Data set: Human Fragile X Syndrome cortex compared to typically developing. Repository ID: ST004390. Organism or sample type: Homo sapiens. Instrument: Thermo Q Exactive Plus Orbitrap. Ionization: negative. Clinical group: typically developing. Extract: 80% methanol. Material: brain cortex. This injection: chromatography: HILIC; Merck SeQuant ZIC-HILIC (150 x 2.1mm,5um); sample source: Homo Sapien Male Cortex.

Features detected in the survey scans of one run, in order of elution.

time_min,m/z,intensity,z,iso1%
15.51,166.061,3.3e4,-,-
15.51,138.066,3.2e4,-,-
15.51,216.089,3.2e4,-,-
15.51,113.034,3.2e4,-,-
15.51,108.056,3.1e4,-,-
15.51,188.057,3.1e4,-,-
15.51,140.046,2.9e4,-,-
15.53,118.040,9.9e4,-,-
15.53,124.051,7.0e4,-,-
15.55,147.067,7.1e4,-,-
15.55,133.040,4.4e4,-,-
15.55,174.066,3.3e4,-,-
15.55,214.073,3.2e4,-,-
15.58,74.992,1.7e5,-,-
15.58,78.958,1.4e5,-,-
15.63,148.043,2.9e4,-,-
15.65,94.992,2.4e5,-,-
15.65,121.051,1.2e5,-,-
15.65,173.046,4.5e4,-,-
15.65,146.071,4.5e4,-,-
15.68,121.028,2.5e5,-,-
15.68,131.035,1.1e5,-,-
15.70,90.970,1.8e5,-,-
15.72,128.034,1.8e5,-,-
15.77,74.992,1.9e5,-,-
15.82,117.927,1.9e5,-,-
15.82,78.958,1.5e5,-,-
15.85,94.992,2.5e5,-,-
15.87,83.024,2.6e5,-,-
15.87,145.051,2.3e5,-,-
15.87,148.051,2.0e5,-,-
15.87,122.035,1.9e5,-,-
15.87,91.029,1.8e5,-,-
15.87,136.051,1.6e5,-,-
15.87,134.035,1.6e5,-,-
15.87,121.051,1.3e5,-,-
15.87,118.040,1.2e5,-,-
15.87,92.024,1.2e5,-,-
15.87,140.965,1.2e5,1,16
15.87,175.062,1.1e5,-,-
15.87,110.035,1.0e5,-,-
15.87,150.066,9.6e4,-,-
15.87,162.066,8.2e4,-,-
15.87,107.024,7.8e4,-,-
15.87,189.078,7.5e4,-,-
15.87,93.008,7.5e4,-,-
15.87,124.050,7.3e4,-,-
15.87,119.024,7.2e4,-,-
15.87,81.044,7.2e4,-,-
15.87,107.043,7.1e4,-,-
15.87,186.078,6.9e4,-,-
15.87,149.046,6.8e4,-,-
15.87,161.046,6.4e4,-,-
15.87,173.046,5.7e4,-,-
15.87,125.035,5.7e4,-,-
15.87,152.046,5.3e4,-,-
15.87,139.050,4.6e4,-,-
15.87,116.024,4.4e4,-,-
15.87,201.077,4.3e4,-,-
15.87,190.073,4.3e4,-,-
15.87,99.019,4.1e4,-,-
15.87,164.046,4.0e4,-,-
15.87,108.055,3.9e4,-,-
15.87,138.066,3.9e4,-,-
15.87,150.030,3.8e4,-,-
15.87,135.055,3.7e4,-,-
15.87,97.039,3.7e4,-,-
15.87,191.057,3.7e4,-,-
15.87,140.045,3.4e4,-,-
15.87,123.019,3.3e4,-,-
15.87,193.072,3.3e4,-,-
16.02,143.107,2.4e5,-,-
16.02,117.927,2.2e5,-,-
16.02,128.034,1.6e5,-,-
16.02,131.035,9.7e4,-,-
16.02,133.051,8.8e4,-,-
16.02,138.030,3.0e4,-,-
16.11,117.927,2.4e5,-,-
16.16,78.958,1.2e5,-,-
16.19,131.035,1.5e5,-,-
16.19,119.024,5.6e4,-,-
16.19,198.078,4.9e4,-,-
16.19,216.089,4.6e4,-,-
16.19,214.072,4.6e4,-,-
16.19,158.046,4.1e4,-,-
16.19,89.014,3.0e4,-,-
16.24,94.992,2.7e5,-,-
16.29,148.043,3.2e4,-,-
16.31,116.071,3.7e5,-,-
16.31,174.040,9.4e4,-,-
16.31,138.940,3.0e4,-,-
16.36,131.035,7.9e4,-,-
16.38,94.992,2.7e5,-,-
16.41,99.925,9.5e4,-,-
16.46,143.107,2.3e5,-,-
